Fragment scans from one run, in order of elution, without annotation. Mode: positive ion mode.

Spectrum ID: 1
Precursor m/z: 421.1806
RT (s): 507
         Product m/z    RelativeIntensity
            120.9139                    7
            131.0021                    7
            134.9287                    9
            138.9221                    4
            146.9732                    5
            149.0226                   14
            152.9394                    5
            154.9397                    5
            164.9388                    6
            164.9858                   30
            166.9813                    5
            180.9564                    5
            182.9505                  100
            183.9524                    6
            184.9489                   28
            200.9636                   14
            202.9603                    8
            313.2700                    4
END

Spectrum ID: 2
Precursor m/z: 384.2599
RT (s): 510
         Product m/z    RelativeIntensity
             95.0868                    5
            129.0498                    4
            135.1164                    4
            146.9770                    4
            164.9848                   17
            239.0190                    8
            257.0792                    5
            333.1490                    6
            335.1678                   23
            336.1700                    5
            337.1821                   21
            338.1879                    5
            353.1805                   13
            355.1929                  100
            356.1953                   18
            357.1987                    4
            381.3312                    4
            382.3348                    6
END

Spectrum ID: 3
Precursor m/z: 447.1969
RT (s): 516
         Product m/z    RelativeIntensity
            146.9726                    3
            152.9397                    4
            162.9890                    3
            164.9373                    3
            164.9847                   19
            180.9564                    5
            182.9512                  100
            183.9561                    8
            184.9493                   35
            200.9608                   18
            202.9576                    6
            333.1497                    4
            335.1676                   11
            337.1833                   14
            339.2896                   16
            353.1820                    7
            355.1933                   58
            356.1976                   10
END

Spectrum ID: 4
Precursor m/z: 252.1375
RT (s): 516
         Product m/z    RelativeIntensity
             67.0551                    6
             72.9388                    6
            116.9623                   18
            134.9739                   15
            135.1158                    5
            146.9748                   23
            150.9883                    8
            162.9921                   10
            164.9847                  100
            165.9865                   10
            166.9837                   10
            174.9776                    8
            191.0011                    7
            206.9967                   14
            208.9978                   12
            239.0202                   29
END

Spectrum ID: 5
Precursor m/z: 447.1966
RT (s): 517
         Product m/z    RelativeIntensity
            134.9302                    5
            146.9741                    6
            152.9450                    6
            164.9850                   20
            180.9577                    7
            182.9506                  100
            183.9511                    6
            184.9484                   38
            200.9595                   16
            202.9570                    5
            335.1667                    8
            337.1814                   10
            339.2910                   15
            340.2917                    4
            353.1873                    9
            355.1922                   52
            356.1978                   11
            411.2186                    6
END

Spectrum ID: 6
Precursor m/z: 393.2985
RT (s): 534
         Product m/z    RelativeIntensity
            149.0251                   17
            174.9823                    7
            184.9545                    9
            188.9906                    6
            233.1050                    6
            244.9182                    6
            265.0916                    5
            274.9317                   18
            281.1736                   10
            307.1376                   17
            311.1637                    7
            325.1462                    8
            327.1609                   21
            329.1749                   15
            347.1872                   23
            348.1893                    8
            365.2011                    7
            393.2982                  100
END

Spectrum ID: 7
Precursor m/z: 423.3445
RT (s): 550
         Product m/z    RelativeIntensity
            164.9899                    5
            423.3438                  100
END

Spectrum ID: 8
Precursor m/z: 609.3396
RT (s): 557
         Product m/z    RelativeIntensity
            607.3277                    4
            609.3408                  100
END

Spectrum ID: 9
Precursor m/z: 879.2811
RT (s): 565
         Product m/z    RelativeIntensity
            172.1163                   10
            286.0354                    3
            471.1055                  100
            472.1089                   22
            473.1032                   55
            474.1048                   10
            475.1019                    5
END

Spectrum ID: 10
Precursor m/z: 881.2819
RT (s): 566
         Product m/z    RelativeIntensity
            116.0536                    3
            172.1159                   16
            286.0366                    4
            471.1057                  100
            472.1090                   22
            473.1029                   60
            474.1062                   13
            475.1016                   10
END

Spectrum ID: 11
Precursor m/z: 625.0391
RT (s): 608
         Product m/z    RelativeIntensity
            477.9897                    4
            540.0060                   10
            558.0162                    4
            622.0285                  100
            623.0311                   18
END

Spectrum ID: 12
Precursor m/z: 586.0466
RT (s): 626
         Product m/z    RelativeIntensity
            146.9109                    8
            177.1283                   10
            207.1027                    5
            393.9698                   12
            455.9940                    8
            475.9912                    9
            558.0177                  100
            559.0179                   13
            586.0460                   40
END

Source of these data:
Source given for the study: food metagenome
Acquired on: maXis
Study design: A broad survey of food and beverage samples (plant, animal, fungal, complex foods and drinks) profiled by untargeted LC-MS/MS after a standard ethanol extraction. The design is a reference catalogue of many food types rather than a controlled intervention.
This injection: method: C18 reverse phase UHPLC, ESI positive, Bruker maXis impact HD; extract: ethanol-water (9:1); food category: beverage_nonalcoholic; setting: liquid; material: beverage
Study: GFOP - Food - Beverage - Data set 1
Keywords: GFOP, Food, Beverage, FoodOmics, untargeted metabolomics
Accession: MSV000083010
